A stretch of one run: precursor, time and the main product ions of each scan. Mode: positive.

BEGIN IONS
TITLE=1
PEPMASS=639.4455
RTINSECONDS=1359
109.099 7
119.085 12
145.100 14
159.115 33
161.129 10
173.129 6
185.125 7
187.145 6
199.144 6
245.149 7
255.212 6
265.197 12
283.204 22
284.202 6
285.223 11
299.198 12
301.215 100
302.216 22
303.230 36
304.240 8
319.224 6
603.434 7
END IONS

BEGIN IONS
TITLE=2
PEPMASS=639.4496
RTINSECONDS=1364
105.068 7
119.084 10
145.099 11
146.106 8
159.115 22
185.133 10
235.166 8
265.194 15
267.209 8
273.219 7
275.221 10
283.203 33
284.205 9
285.226 14
299.197 7
301.215 100
302.221 17
303.229 67
304.236 21
319.230 7
321.241 39
322.243 13
END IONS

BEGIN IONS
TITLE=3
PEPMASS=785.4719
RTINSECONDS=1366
81.896 8
115.076 7
145.103 9
159.115 21
247.166 8
255.201 8
265.187 8
283.197 20
284.198 6
284.247 6
295.203 8
299.203 20
301.215 100
302.219 13
302.349 7
303.221 10
319.218 6
421.296 5
449.261 6
602.437 7
749.381 6
749.511 5
END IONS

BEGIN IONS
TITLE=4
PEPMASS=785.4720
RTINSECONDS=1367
145.106 9
159.119 9
185.128 6
245.155 6
255.218 9
265.194 6
273.204 6
283.205 20
283.278 6
284.206 7
299.208 15
300.204 6
301.216 100
301.334 8
302.220 24
313.221 9
319.220 6
565.393 6
583.403 5
601.443 7
602.421 6
749.484 6
END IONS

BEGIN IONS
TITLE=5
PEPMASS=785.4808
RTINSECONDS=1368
131.048 5
132.053 4
148.104 3
159.115 13
185.151 6
200.148 3
209.259 3
213.094 4
265.190 6
273.212 6
283.209 14
299.200 14
300.198 7
301.215 100
302.216 24
302.279 6
337.226 4
403.264 5
449.265 7
565.434 3
601.424 4
619.420 5
END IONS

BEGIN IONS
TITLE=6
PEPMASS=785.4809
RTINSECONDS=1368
95.087 3
131.051 5
145.100 11
159.122 7
185.135 3
201.158 4
209.133 4
255.211 4
265.199 5
266.201 3
283.199 21
284.247 3
299.201 9
301.216 100
302.222 20
303.224 6
313.212 7
319.223 7
403.255 4
601.433 7
602.421 5
619.413 4
END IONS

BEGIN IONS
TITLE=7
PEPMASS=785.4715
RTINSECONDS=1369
119.082 5
145.101 8
159.117 11
171.127 4
185.129 5
199.145 4
245.142 5
255.206 5
265.194 6
283.203 24
284.204 4
289.211 6
299.197 22
301.214 100
301.310 4
302.215 21
303.230 4
313.215 7
403.264 4
403.312 4
601.414 14
602.421 5
END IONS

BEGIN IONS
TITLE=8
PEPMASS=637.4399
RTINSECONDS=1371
109.098 10
119.084 14
145.097 13
157.098 7
159.115 28
173.126 12
183.112 8
185.131 7
245.150 8
255.208 16
265.196 8
273.212 10
281.182 9
283.206 21
285.229 15
299.196 19
301.216 100
302.217 20
302.298 9
303.231 49
319.228 7
603.425 7
END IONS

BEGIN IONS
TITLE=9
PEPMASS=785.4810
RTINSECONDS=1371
131.051 3
145.101 7
159.117 6
160.118 4
183.115 3
185.126 3
255.216 3
265.198 5
283.202 16
284.211 3
299.202 8
301.215 100
302.219 18
303.223 5
313.210 6
431.256 3
431.307 3
449.284 4
601.436 6
602.416 3
619.431 3
749.471 3
END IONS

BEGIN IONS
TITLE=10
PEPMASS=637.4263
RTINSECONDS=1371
109.100 6
119.083 20
145.100 20
159.119 19
161.133 6
173.125 5
187.155 5
209.142 5
227.176 5
255.206 8
265.195 9
273.212 6
281.201 5
283.201 15
285.215 9
286.221 7
299.199 11
301.215 100
302.216 14
303.232 39
319.224 8
603.446 6
END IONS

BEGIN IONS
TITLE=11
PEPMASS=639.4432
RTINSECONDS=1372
119.085 29
131.083 6
145.098 25
157.101 6
159.115 32
173.137 9
199.150 6
255.212 12
265.202 8
273.215 11
281.190 6
283.201 18
285.218 7
286.225 6
299.193 9
301.215 100
302.215 25
303.232 39
304.239 6
319.228 7
603.422 7
604.446 6
END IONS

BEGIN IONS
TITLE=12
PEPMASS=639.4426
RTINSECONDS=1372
95.083 7
119.085 18
145.100 18
159.115 30
161.127 5
173.128 7
195.139 7
255.202 5
257.222 6
265.193 7
273.217 8
283.206 23
284.212 6
285.217 12
286.215 5
299.201 13
301.214 100
302.219 21
303.234 43
304.237 9
319.227 8
603.449 6
END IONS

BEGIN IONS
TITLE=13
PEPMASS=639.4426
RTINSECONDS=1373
81.068 6
105.069 9
119.085 19
145.100 20
159.114 27
161.134 6
185.132 7
209.159 6
245.162 6
255.208 7
265.197 9
273.220 11
281.189 8
283.203 19
284.203 6
285.220 11
299.201 10
301.214 100
302.219 28
303.229 51
304.236 8
603.443 7
END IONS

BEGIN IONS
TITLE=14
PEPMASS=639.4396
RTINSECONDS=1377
81.069 4
119.086 11
145.099 15
159.117 20
160.121 4
161.130 6
173.131 4
185.128 8
187.147 5
209.149 4
255.210 7
265.195 5
273.221 9
283.205 18
284.207 5
285.218 9
301.216 100
302.218 19
303.229 88
304.235 25
319.219 4
603.437 6
END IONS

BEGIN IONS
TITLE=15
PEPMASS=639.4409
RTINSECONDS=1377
105.073 5
119.085 10
145.099 11
147.115 5
159.116 24
161.132 6
173.130 4
185.130 4
187.148 5
209.149 4
255.212 6
265.194 9
273.220 6
283.204 20
284.205 7
285.219 7
301.214 93
302.220 24
303.229 100
304.234 19
319.222 5
603.435 7
END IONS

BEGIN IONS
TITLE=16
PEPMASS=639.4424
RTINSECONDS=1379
81.068 5
95.086 5
105.069 5
119.084 6
145.100 9
159.116 20
161.131 8
173.131 4
185.130 6
187.149 5
257.223 8
265.192 8
273.224 5
283.205 20
285.214 9
301.215 93
302.218 26
303.230 100
304.231 23
319.219 5
603.440 10
604.433 5
END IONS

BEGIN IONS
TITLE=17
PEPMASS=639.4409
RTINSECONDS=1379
81.069 6
105.071 5
119.085 7
145.100 10
159.116 16
173.129 6
185.130 5
187.147 7
189.161 5
199.146 5
255.211 5
257.223 9
265.195 9
283.203 20
284.206 5
285.216 9
301.215 88
302.218 21
303.229 100
304.232 24
319.229 6
603.433 11
END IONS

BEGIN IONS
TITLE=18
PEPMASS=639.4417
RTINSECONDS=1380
119.086 10
135.115 5
143.106 5
145.100 14
159.115 25
161.129 4
173.130 5
187.146 9
199.144 5
257.227 10
265.194 12
273.220 5
283.204 19
284.206 7
285.220 9
301.215 91
302.218 20
303.231 100
304.234 20
319.219 6
603.445 11
604.443 5
END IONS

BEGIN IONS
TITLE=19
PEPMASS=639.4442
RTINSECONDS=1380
119.085 9
145.102 11
159.117 27
161.131 9
183.115 6
187.148 10
255.209 5
257.224 15
265.193 9
273.219 7
281.183 5
283.203 25
285.220 8
299.202 5
301.215 91
302.218 21
303.230 100
304.235 18
319.228 6
557.430 6
603.439 15
604.439 8
END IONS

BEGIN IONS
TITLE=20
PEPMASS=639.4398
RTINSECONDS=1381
81.069 13
119.084 14
145.100 17
159.116 27
160.120 8
161.132 8
173.130 12
187.147 13
255.210 10
257.225 23
259.240 8
265.193 9
273.218 9
283.205 28
285.217 11
301.215 98
302.217 24
303.230 100
304.233 20
557.433 10
603.442 22
604.439 10
END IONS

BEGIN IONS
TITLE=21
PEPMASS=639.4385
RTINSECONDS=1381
105.069 8
109.102 10
119.086 17
145.101 20
147.118 10
159.116 29
161.130 10
187.146 12
257.225 23
259.241 9
265.192 10
283.205 30
284.209 8
285.218 13
299.201 8
301.214 100
302.218 23
303.231 85
304.234 20
557.427 14
603.440 24
604.434 9
END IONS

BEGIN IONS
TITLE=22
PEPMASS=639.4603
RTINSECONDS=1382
81.068 13
109.099 12
119.085 13
145.100 23
159.116 37
161.130 12
183.118 11
187.147 20
255.210 15
257.225 32
258.230 9
259.241 12
265.191 14
283.204 36
285.220 14
301.217 94
302.224 20
303.230 100
304.231 15
557.434 16
603.441 39
604.435 15
END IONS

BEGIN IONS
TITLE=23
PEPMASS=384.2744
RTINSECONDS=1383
69.069 6
69.087 6
84.081 10
93.073 5
121.064 6
147.083 6
159.088 6
161.098 10
173.095 7
175.108 11
213.119 5
215.138 8
229.161 6
285.234 6
356.291 100
357.294 19
END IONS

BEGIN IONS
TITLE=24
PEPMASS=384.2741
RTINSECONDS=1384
69.068 10
81.073 4
84.082 7
86.097 3
111.119 3
121.065 5
147.084 4
159.087 3
161.095 19
162.096 5
173.093 3
175.120 5
187.116 3
201.127 4
227.192 3
229.148 4
241.149 3
285.213 5
301.230 3
356.290 100
357.298 29
358.296 5
END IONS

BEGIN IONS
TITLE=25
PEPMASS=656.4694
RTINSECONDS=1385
105.067 7
119.085 10
121.102 7
145.099 14
159.114 22
161.123 7
227.141 7
255.212 6
257.225 6
265.188 11
273.220 9
283.204 17
284.208 6
299.188 8
300.200 7
300.253 6
301.216 100
302.220 37
303.230 36
304.236 7
603.429 6
603.486 9
END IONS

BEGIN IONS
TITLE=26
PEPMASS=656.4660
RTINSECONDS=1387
133.099 4
145.101 8
159.116 24
161.126 5
173.134 6
181.118 4
183.130 4
203.100 4
203.148 5
245.153 5
255.234 4
265.194 11
273.228 5
283.207 17
301.216 100
302.221 28
303.225 33
304.237 6
319.224 5
603.429 6
604.436 6
652.658 4
END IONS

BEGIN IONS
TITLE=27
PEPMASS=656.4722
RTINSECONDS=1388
105.070 4
107.086 4
119.086 7
145.099 17
157.098 5
159.116 29
161.131 12
209.129 10
244.218 4
255.208 7
265.196 7
273.216 5
283.200 24
284.219 6
299.203 4
301.216 100
302.219 26
303.231 47
304.239 10
319.220 7
603.452 6
604.438 6
END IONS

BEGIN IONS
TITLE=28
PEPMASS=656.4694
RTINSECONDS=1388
81.067 6
105.069 4
109.102 4
119.087 4
145.098 14
159.114 22
185.132 6
209.144 7
227.171 7
265.197 9
273.222 7
283.206 20
284.213 3
285.224 4
299.203 3
301.215 100
301.316 5
302.214 29
303.231 34
304.236 12
603.430 6
604.508 4
END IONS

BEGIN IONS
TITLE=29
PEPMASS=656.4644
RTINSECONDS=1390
105.069 3
119.085 7
145.105 7
159.115 22
173.131 3
185.129 3
215.186 2
245.153 3
255.209 3
265.193 9
273.221 4
281.251 2
283.204 16
299.194 4
301.215 100
302.219 18
303.229 36
304.233 8
306.246 3
319.220 5
603.431 4
604.413 3
END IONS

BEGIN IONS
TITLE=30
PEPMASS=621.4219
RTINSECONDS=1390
119.086 5
145.101 9
159.115 22
161.132 7
185.126 6
189.166 5
201.156 7
209.160 6
213.165 9
255.205 6
263.165 6
265.187 12
269.228 10
283.203 11
284.220 6
285.222 10
301.215 100
302.216 30
303.230 69
304.234 16
603.458 11
604.443 7
END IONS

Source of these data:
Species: Eremophila flabellata
Acquired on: micrOTOF-Q II
Phylogenetic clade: h12
Setting: eremean
Material: leaf extract
Study: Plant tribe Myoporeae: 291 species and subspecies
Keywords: Eremophila, Scrophulariaceae, Myoporeae, diterpenoid, serrulatane, viscidane
Repository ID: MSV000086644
